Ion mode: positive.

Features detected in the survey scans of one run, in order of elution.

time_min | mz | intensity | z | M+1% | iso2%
17.50 | 369.324 | 4.7e1 | - | - | -
17.50 | 860.651 | 4.6e1 | - | - | -
17.50 | 500.516 | 4.3e1 | - | - | -
17.51 | 712.621 | 1.4e2 | - | - | -
17.51 | 657.561 | 1.2e2 | - | - | -
17.51 | 661.633 | 1.1e2 | - | - | -
17.51 | 687.616 | 1.0e2 | - | - | -
17.51 | 448.388 | 1.0e2 | - | - | -
17.51 | 666.680 | 1.0e2 | - | - | -
17.51 | 525.414 | 9.0e1 | - | - | -
17.51 | 471.368 | 8.0e1 | - | - | -
17.51 | 354.293 | 7.0e1 | - | - | -
17.51 | 412.387 | 6.7e1 | - | - | -
17.51 | 413.384 | 4.5e1 | - | - | -
17.52 | 663.635 | 1.3e2 | - | - | -
17.52 | 555.448 | 8.9e1 | - | - | -
17.52 | 761.589 | 5.8e1 | - | - | -
17.52 | 322.296 | 5.4e1 | - | - | -
17.53 | 467.429 | 1.4e2 | - | - | -
17.53 | 488.407 | 1.3e2 | - | - | -
17.53 | 515.432 | 1.2e2 | - | - | -
17.53 | 514.422 | 1.2e2 | - | - | -
17.53 | 651.640 | 1.1e2 | - | - | -
17.53 | 541.437 | 1.0e2 | - | - | -
17.53 | 721.579 | 9.0e1 | - | - | -
17.53 | 405.319 | 8.7e1 | - | - | -
17.53 | 393.314 | 8.6e1 | - | - | -
17.53 | 663.455 | 7.1e1 | - | - | -
17.53 | 653.664 | 6.5e1 | - | - | -
17.53 | 384.353 | 5.6e1 | - | - | -
17.53 | 789.612 | 5.1e1 | - | - | -
17.54 | 476.416 | 1.6e2 | - | - | -
17.54 | 366.319 | 1.2e2 | - | - | -
17.54 | 677.651 | 1.1e2 | - | - | -
17.54 | 740.642 | 1.0e2 | - | - | -
17.54 | 659.620 | 9.5e1 | - | - | -
17.54 | 756.650 | 9.3e1 | - | - | -
17.54 | 556.576 | 6.2e1 | - | - | -
17.54 | 499.504 | 5.4e1 | - | - | -
17.54 | 352.304 | 5.3e1 | - | - | -
17.55 | 516.444 | 1.5e2 | - | - | -
17.55 | 617.570 | 1.4e2 | - | - | -
17.55 | 408.355 | 1.1e2 | - | - | -
17.55 | 474.397 | 1.1e2 | - | - | -
17.55 | 434.373 | 1.1e2 | - | - | -
17.55 | 673.631 | 8.3e1 | - | - | -
17.55 | 777.580 | 5.7e1 | - | - | -
17.55 | 511.395 | 5.7e1 | - | - | -
17.56 | 626.560 | 1.6e2 | - | - | -
17.56 | 643.561 | 1.3e2 | - | - | -
17.56 | 625.631 | 1.1e2 | - | - | -
17.56 | 746.561 | 9.9e1 | 1 | 71 | -
17.56 | 527.533 | 7.9e1 | - | - | -
17.56 | 458.364 | 5.7e1 | - | - | -
17.56 | 802.616 | 5.7e1 | - | - | -
17.56 | 291.252 | 4.7e1 | - | - | -
17.56 | 759.578 | 4.4e1 | - | - | -
17.56 | 477.416 | 1.5e2 | - | - | -
17.56 | 658.503 | 1.4e2 | - | - | -
17.56 | 462.400 | 1.4e2 | - | - | -
17.56 | 447.367 | 1.3e2 | - | - | -
17.56 | 688.662 | 1.3e2 | - | - | -
17.56 | 623.622 | 1.3e2 | - | - | -
17.56 | 710.625 | 1.1e2 | - | - | -
17.56 | 597.616 | 9.9e1 | - | - | -
17.56 | 425.375 | 9.8e1 | - | - | -
17.56 | 417.319 | 9.7e1 | - | - | -
17.56 | 411.357 | 9.5e1 | - | - | -
17.56 | 379.305 | 9.4e1 | - | - | -
17.56 | 555.564 | 8.9e1 | - | - | -
17.56 | 665.669 | 7.8e1 | - | - | -
17.56 | 651.519 | 7.5e1 | - | - | -
17.56 | 732.725 | 6.2e1 | - | - | -
17.56 | 382.334 | 5.1e1 | - | - | -
17.56 | 414.402 | 4.1e1 | - | - | -
17.56 | 385.357 | 3.8e1 | - | - | -
17.57 | 613.522 | 1.5e2 | - | - | -
17.57 | 668.609 | 1.4e2 | - | - | -
17.57 | 425.370 | 1.2e2 | - | - | -
17.57 | 486.395 | 1.0e2 | - | - | -
17.57 | 444.348 | 6.5e1 | - | - | -
17.57 | 542.565 | 6.2e1 | - | - | -
17.57 | 693.694 | 5.8e1 | - | - | -
17.58 | 637.632 | 1.3e2 | - | - | -
17.58 | 569.469 | 1.3e2 | - | - | -
17.58 | 704.685 | 1.1e2 | - | - | -
17.58 | 426.398 | 9.0e1 | - | - | -
17.58 | 659.520 | 8.9e1 | - | - | -
17.58 | 724.635 | 7.9e1 | - | - | -
17.58 | 743.586 | 5.2e1 | - | - | -
17.59 | 676.662 | 1.6e2 | - | - | -
17.59 | 666.654 | 1.3e2 | - | - | -
17.59 | 611.621 | 1.1e2 | - | - | -
17.59 | 446.355 | 9.8e1 | - | - | -
17.59 | 570.597 | 7.1e1 | - | - | -
17.59 | 788.617 | 6.1e1 | - | - | -
17.59 | 816.628 | 5.2e1 | - | - | -
17.60 | 686.642 | 1.4e2 | - | - | -
17.60 | 690.675 | 1.4e2 | - | - | -
17.60 | 567.461 | 9.3e1 | - | - | -
17.60 | 651.647 | 9.1e1 | - | - | -
17.60 | 680.696 | 8.8e1 | - | - | -
17.60 | 523.851 | 8.2e1 | - | - | -
17.60 | 556.567 | 7.5e1 | - | - | -
17.60 | 525.404 | 6.9e1 | - | - | -
17.60 | 728.693 | 6.7e1 | - | - | -
17.60 | 513.511 | 6.5e1 | - | - | -
17.60 | 482.827 | 5.6e1 | - | - | -
17.61 | 635.616 | 1.5e2 | - | - | -
17.61 | 429.320 | 1.2e2 | - | - | -
17.61 | 273.169 | 1.2e2 | - | - | -
17.61 | 415.302 | 1.1e2 | - | - | -
17.61 | 547.388 | 1.0e2 | - | - | -
17.61 | 625.525 | 9.5e1 | - | - | -
17.61 | 799.637 | 5.2e1 | - | - | -
17.61 | 428.422 | 5.1e1 | - | - | -
17.61 | 717.686 | 4.9e1 | - | - | -
17.61 | 232.018 | 4.7e1 | - | - | -
17.61 | 145.989 | 4.3e1 | - | - | -
17.61 | 517.439 | 1.4e2 | - | - | -
17.61 | 217.108 | 1.1e2 | - | - | -
17.61 | 717.544 | 7.0e1 | - | - | -
17.61 | 229.144 | 5.7e1 | - | - | -
17.62 | 627.537 | 1.3e2 | - | - | -
17.62 | 417.309 | 9.2e1 | - | - | -
17.62 | 102.092 | 8.9e1 | - | - | -
17.62 | 371.280 | 6.8e1 | - | - | -
17.62 | 215.130 | 6.7e1 | - | - | -
17.62 | 791.239 | 6.7e1 | - | - | -
17.63 | 487.376 | 1.6e2 | - | - | -
17.63 | 597.493 | 1.2e2 | - | - | -
17.63 | 583.478 | 1.0e2 | - | - | -
17.63 | 583.592 | 9.4e1 | - | - | -
17.63 | 675.514 | 9.0e1 | - | - | -
17.63 | 402.296 | 7.6e1 | - | - | -
17.63 | 790.235 | 7.3e1 | - | - | -
17.63 | 472.382 | 7.2e1 | - | - | -
17.64 | 658.611 | 1.6e2 | - | - | -
17.64 | 617.561 | 1.5e2 | - | - | -
17.64 | 489.339 | 1.3e2 | - | - | -
17.64 | 313.237 | 9.2e1 | - | - | -
17.64 | 434.366 | 8.6e1 | - | - | -
17.64 | 689.671 | 7.1e1 | - | - | -
17.64 | 359.241 | 5.9e1 | - | - | -
17.65 | 527.423 | 1.3e2 | - | - | -
17.65 | 488.415 | 1.3e2 | - | - | -
17.65 | 655.569 | 1.2e2 | - | - | -
17.65 | 647.616 | 1.2e2 | - | - | -
17.65 | 661.492 | 1.0e2 | - | - | -
17.65 | 663.464 | 8.8e1 | - | - | -
17.65 | 412.382 | 6.6e1 | - | - | -
17.65 | 358.265 | 5.7e1 | - | - | -
17.65 | 703.675 | 5.6e1 | - | - | -
17.65 | 418.334 | 5.0e1 | - | - | -
17.66 | 692.684 | 1.1e2 | - | - | -
17.66 | 691.518 | 6.2e1 | - | - | -
17.67 | 443.332 | 1.3e2 | - | - | -
17.67 | 703.532 | 1.1e2 | - | - | -
17.67 | 733.560 | 8.0e1 | - | - | -
17.67 | 556.578 | 5.1e1 | - | - | -
17.67 | 543.448 | 1.5e2 | - | - | -
17.67 | 668.587 | 1.3e2 | - | - | -
17.67 | 645.596 | 1.1e2 | - | - | -
17.67 | 587.379 | 7.8e1 | - | - | -
17.67 | 442.433 | 7.0e1 | - | - | -
17.67 | 639.645 | 6.4e1 | - | - | -
17.67 | 500.514 | 5.0e1 | - | - | -
17.68 | 631.576 | 1.4e2 | - | - | -
17.68 | 515.423 | 1.4e2 | - | - | -
17.68 | 627.549 | 1.2e2 | - | - | -
17.68 | 609.495 | 7.4e1 | - | - | -
17.68 | 716.551 | 6.4e1 | - | - | -
17.68 | 840.642 | 6.1e1 | - | - | -
17.69 | 713.611 | 9.3e1 | - | - | -
17.69 | 732.598 | 9.1e1 | - | - | -
17.69 | 483.376 | 8.6e1 | - | - | -
17.69 | 619.442 | 6.8e1 | - | - | -
17.69 | 384.349 | 5.0e1 | - | - | -
17.70 | 688.659 | 1.3e2 | - | - | -
17.70 | 669.574 | 1.2e2 | - | - | -
17.70 | 429.314 | 1.0e2 | - | - | -
17.70 | 625.628 | 1.0e2 | - | - | -
17.70 | 405.325 | 9.1e1 | - | - | -
17.70 | 457.349 | 7.8e1 | - | - | -
17.71 | 545.466 | 1.6e2 | - | - | -
17.71 | 619.587 | 1.6e2 | - | - | -
17.71 | 587.521 | 1.4e2 | - | - | -
17.71 | 596.499 | 1.3e2 | - | - | -
17.71 | 666.676 | 1.2e2 | - | - | -
17.71 | 682.613 | 1.2e2 | - | - | -
17.71 | 417.314 | 1.0e2 | - | - | -
17.71 | 716.691 | 9.0e1 | - | - | -
17.71 | 456.445 | 8.7e1 | - | - | -
17.71 | 412.381 | 7.8e1 | - | - | -
17.71 | 444.341 | 7.4e1 | - | - | -
17.71 | 398.363 | 6.9e1 | - | - | -
17.71 | 639.656 | 6.7e1 | - | - | -
17.71 | 653.672 | 6.6e1 | - | - | -
17.71 | 744.719 | 5.6e1 | - | - | -
17.71 | 816.641 | 5.5e1 | - | - | -
17.71 | 524.852 | 4.8e1 | - | - | -
17.71 | 758.581 | 4.7e1 | - | - | -
17.72 | 598.516 | 1.6e2 | - | - | -
17.72 | 557.465 | 1.5e2 | - | - | -
17.72 | 581.578 | 1.5e2 | - | - | -
17.72 | 502.428 | 1.4e2 | - | - | -
17.72 | 511.490 | 1.3e2 | - | - | -
17.72 | 702.529 | 1.3e2 | - | - | -
17.72 | 397.345 | 1.1e2 | - | - | -
17.72 | 710.622 | 1.1e2 | - | - | -
17.72 | 647.624 | 1.0e2 | - | - | -
17.72 | 486.393 | 9.3e1 | - | - | -
17.72 | 616.454 | 7.9e1 | - | - | -
17.72 | 523.853 | 7.5e1 | - | - | -
17.72 | 706.709 | 7.1e1 | - | - | -
17.72 | 412.387 | 7.0e1 | - | - | -
17.72 | 513.521 | 6.7e1 | - | - | -
17.72 | 832.227 | 4.4e1 | - | - | -
17.72 | 557.457 | 1.6e2 | - | - | -
17.72 | 674.642 | 1.6e2 | - | - | -
17.72 | 503.416 | 1.6e2 | - | - | -
17.72 | 473.371 | 1.5e2 | - | - | -
17.72 | 672.630 | 1.4e2 | - | - | -
17.72 | 498.499 | 1.4e2 | - | - | -
17.72 | 423.361 | 1.3e2 | - | - | -
17.72 | 462.399 | 1.3e2 | - | - | -
17.72 | 711.605 | 1.0e2 | - | - | -
17.72 | 696.610 | 1.0e2 | - | - | -
17.72 | 483.463 | 1.0e2 | - | - | -
17.72 | 553.438 | 7.5e1 | - | - | -
17.72 | 542.560 | 7.1e1 | - | - | -
17.72 | 742.700 | 6.9e1 | - | - | -
17.72 | 354.295 | 6.0e1 | - | - | -
17.73 | 525.512 | 1.6e2 | - | - | -
17.73 | 539.525 | 1.6e2 | - | - | -
17.73 | 609.605 | 1.5e2 | - | - | -
17.73 | 627.539 | 1.4e2 | - | - | -
17.73 | 595.481 | 1.3e2 | - | - | -
17.73 | 513.410 | 1.3e2 | - | - | -
17.73 | 483.455 | 1.2e2 | - | - | -
17.73 | 569.468 | 1.1e2 | - | - | -
17.73 | 474.398 | 1.1e2 | - | - | -
17.73 | 425.373 | 9.9e1 | - | - | -
17.73 | 653.532 | 9.6e1 | - | - | -
17.73 | 391.294 | 9.0e1 | - | - | -
17.73 | 460.378 | 8.8e1 | - | - | -
17.73 | 569.579 | 8.5e1 | - | - | -
17.73 | 651.661 | 8.4e1 | - | - | -
17.73 | 442.425 | 7.8e1 | - | - | -
17.73 | 718.703 | 7.5e1 | - | - | -
17.73 | 717.547 | 7.2e1 | - | - | -
17.73 | 418.333 | 6.7e1 | - | - | -
17.73 | 539.417 | 6.4e1 | - | - | -
17.74 | 451.396 | 1.6e2 | - | - | -
17.74 | 475.395 | 1.6e2 | - | - | -
17.74 | 433.350 | 1.3e2 | - | - | -
17.74 | 661.627 | 1.2e2 | - | - | -
17.74 | 411.361 | 1.2e2 | - | - | -
17.74 | 431.334 | 1.1e2 | - | - | -
17.74 | 500.412 | 9.8e1 | - | - | -
17.74 | 420.348 | 9.3e1 | - | - | -
17.74 | 425.377 | 9.1e1 | - | - | -
17.74 | 659.628 | 7.9e1 | - | - | -
17.74 | 730.683 | 7.7e1 | - | - | -
17.74 | 744.572 | 7.0e1 | - | - | -
17.74 | 471.362 | 7.0e1 | - | - | -
17.74 | 784.640 | 5.6e1 | - | - | -
17.74 | 428.409 | 5.1e1 | - | - | -
17.75 | 481.442 | 1.6e2 | - | - | -
17.75 | 613.525 | 1.5e2 | - | - | -
17.75 | 461.379 | 1.5e2 | - | - | -
17.75 | 657.558 | 1.4e2 | - | - | -
17.75 | 626.550 | 1.4e2 | - | - | -
17.75 | 499.403 | 1.3e2 | - | - | -
17.75 | 647.614 | 1.3e2 | - | - | -
17.75 | 436.382 | 1.3e2 | - | - | -
17.75 | 555.455 | 1.1e2 | - | - | -
17.75 | 393.317 | 8.1e1 | - | - | -
17.75 | 716.536 | 5.9e1 | - | - | -
17.75 | 215.126 | 5.7e1 | - | - | -
17.75 | 368.308 | 5.7e1 | - | - | -
17.76 | 467.425 | 1.5e2 | - | - | -
17.76 | 421.350 | 1.5e2 | - | - | -
17.76 | 641.546 | 1.5e2 | - | - | -
17.76 | 595.592 | 1.4e2 | - | - | -
17.76 | 407.335 | 1.4e2 | - | - | -
17.76 | 623.619 | 1.4e2 | - | - | -
17.76 | 678.681 | 1.4e2 | - | - | -
17.76 | 447.362 | 1.3e2 | - | - | -
17.76 | 488.412 | 1.3e2 | - | - | -
17.76 | 649.634 | 1.3e2 | - | - | -
17.76 | 397.348 | 1.3e2 | - | - | -
17.76 | 422.369 | 1.2e2 | - | - | -
17.76 | 435.364 | 1.1e2 | - | - | -
17.76 | 740.651 | 9.9e1 | - | - | -
17.76 | 434.371 | 9.6e1 | - | - | -
17.76 | 540.438 | 8.8e1 | - | - | -
17.76 | 394.341 | 8.5e1 | - | - | -
17.76 | 555.564 | 8.4e1 | - | - | -
17.76 | 541.547 | 8.1e1 | - | - | -
17.76 | 681.568 | 7.8e1 | - | - | -
17.76 | 732.591 | 7.7e1 | - | - | -
17.76 | 322.296 | 7.6e1 | - | - | -
17.76 | 673.531 | 6.5e1 | - | - | -
17.77 | 476.413 | 1.6e2 | - | - | -
17.77 | 543.446 | 1.6e2 | - | - | -
17.77 | 366.320 | 1.5e2 | - | - | -
17.77 | 526.425 | 1.5e2 | - | - | -
17.77 | 516.448 | 1.4e2 | - | - | -
17.77 | 501.410 | 1.3e2 | - | - | -
17.77 | 726.636 | 1.1e2 | - | - | -
17.77 | 395.337 | 1.0e2 | - | - | -
17.77 | 688.525 | 8.6e1 | - | - | -
17.77 | 920.721 | 8.6e1 | - | - | -
17.77 | 527.532 | 8.5e1 | - | - | -
17.77 | 456.452 | 8.4e1 | - | - | -
17.77 | 693.679 | 7.7e1 | - | - | -
17.77 | 381.322 | 6.4e1 | - | - | -
17.77 | 610.182 | 6.3e1 | - | - | -
17.77 | 609.479 | 6.3e1 | - | - | -
17.77 | 383.339 | 6.1e1 | - | - | -
17.77 | 336.296 | 5.3e1 | - | - | -
17.77 | 753.647 | 4.7e1 | - | - | -
17.77 | 935.737 | 4.6e1 | 1 | 90 | -
17.78 | 424.371 | 1.6e2 | - | - | -
17.78 | 645.588 | 1.5e2 | - | - | -
17.78 | 453.408 | 1.5e2 | - | - | -
17.78 | 635.621 | 1.4e2 | - | - | -
17.78 | 489.413 | 1.4e2 | - | - | -
17.78 | 511.497 | 1.3e2 | - | - | -
17.78 | 652.666 | 1.3e2 | - | - | -
17.78 | 583.486 | 1.3e2 | - | - | -
17.78 | 703.548 | 1.2e2 | - | - | -
17.78 | 597.496 | 1.2e2 | - | - | -
17.78 | 470.461 | 1.0e2 | - | - | -
17.78 | 713.600 | 9.9e1 | - | - | -
17.78 | 597.607 | 9.6e1 | - | - | -
17.78 | 768.646 | 8.4e1 | - | - | -
17.78 | 415.306 | 7.6e1 | - | - | -
17.78 | 584.608 | 7.3e1 | - | - | -
17.78 | 556.576 | 7.1e1 | - | - | -
17.78 | 541.447 | 1.2e2 | - | - | -
17.78 | 742.597 | 6.3e1 | - | - | -
17.79 | 485.383 | 1.6e2 | - | - | -
17.79 | 512.412 | 1.4e2 | - | - | -
17.80 | 484.828 | 1.3e2 | - | - | -
17.81 | 445.797 | 1.6e2 | - | - | -
17.82 | 115.970 | 1.5e2 | - | - | -
17.83 | 137.973 | 5.8e1 | - | - | -
17.83 | 158.008 | 1.6e2 | - | - | -
17.83 | 183.965 | 1.4e2 | - | - | -
17.84 | 130.013 | 9.0e1 | - | - | -
17.85 | 199.987 | 1.1e2 | - | - | -
17.85 | 253.841 | 5.8e1 | - | - | -
17.86 | 241.888 | 1.1e2 | - | - | -
17.86 | 163.995 | 5.8e1 | - | - | -
17.86 | 398.759 | 5.7e1 | - | - | -
17.87 | 277.866 | 1.5e2 | - | - | -
17.87 | 241.891 | 1.2e2 | - | - | -
17.87 | 304.881 | 1.1e2 | - | - | -
17.87 | 282.911 | 3.7e1 | - | - | -
17.88 | 169.983 | 1.1e2 | - | - | -
17.88 | 102.017 | 5.0e1 | - | - | -
17.88 | 143.046 | 3.4e1 | - | - | -
17.89 | 285.864 | 1.6e2 | - | - | -
17.89 | 171.996 | 1.1e2 | - | - | -
17.89 | 176.978 | 3.9e1 | - | - | -
17.89 | 147.973 | 1.3e2 | - | - | -
17.89 | 312.884 | 5.1e1 | - | - | -
17.89 | 127.972 | 3.5e1 | - | - | -
17.90 | 275.891 | 1.1e2 | - | - | -
17.90 | 171.998 | 1.1e2 | - | - | -
17.90 | 110.523 | 9.6e1 | - | - | -
17.90 | 404.800 | 6.3e1 | - | - | -
17.90 | 153.002 | 5.0e1 | - | - | -
17.91 | 139.000 | 7.0e1 | - | - | -
17.91 | 276.898 | 6.9e1 | - | - | -
17.91 | 488.703 | 3.8e1 | - | - | -
17.92 | 304.892 | 1.2e2 | - | - | -
17.92 | 305.888 | 7.3e1 | - | - | -
17.92 | 247.946 | 7.0e1 | - | - | -
17.92 | 109.024 | 4.7e1 | - | - | -
17.92 | 371.793 | 4.5e1 | - | - | -
17.93 | 159.973 | 1.6e2 | - | - | -
17.93 | 408.791 | 1.5e2 | - | - | -
17.93 | 297.885 | 1.4e2 | - | - | -
17.93 | 256.882 | 9.9e1 | - | - | -
17.93 | 180.995 | 5.5e1 | - | - | -
17.93 | 525.716 | 3.8e1 | - | - | -
17.93 | 187.967 | 3.7e1 | - | - | -
17.94 | 296.871 | 6.5e1 | - | - | -
17.94 | 146.979 | 5.5e1 | - | - | -
17.94 | 126.967 | 5.2e1 | - | - | -
17.94 | 512.817 | 5.1e1 | - | - | -
17.94 | 371.800 | 4.4e1 | - | - | -
17.94 | 402.783 | 3.4e1 | - | - | -
17.94 | 142.967 | 1.5e2 | - | - | -
17.94 | 408.785 | 1.4e2 | - | - | -
17.94 | 453.777 | 8.6e1 | - | - | -
17.94 | 144.987 | 7.7e1 | - | - | -
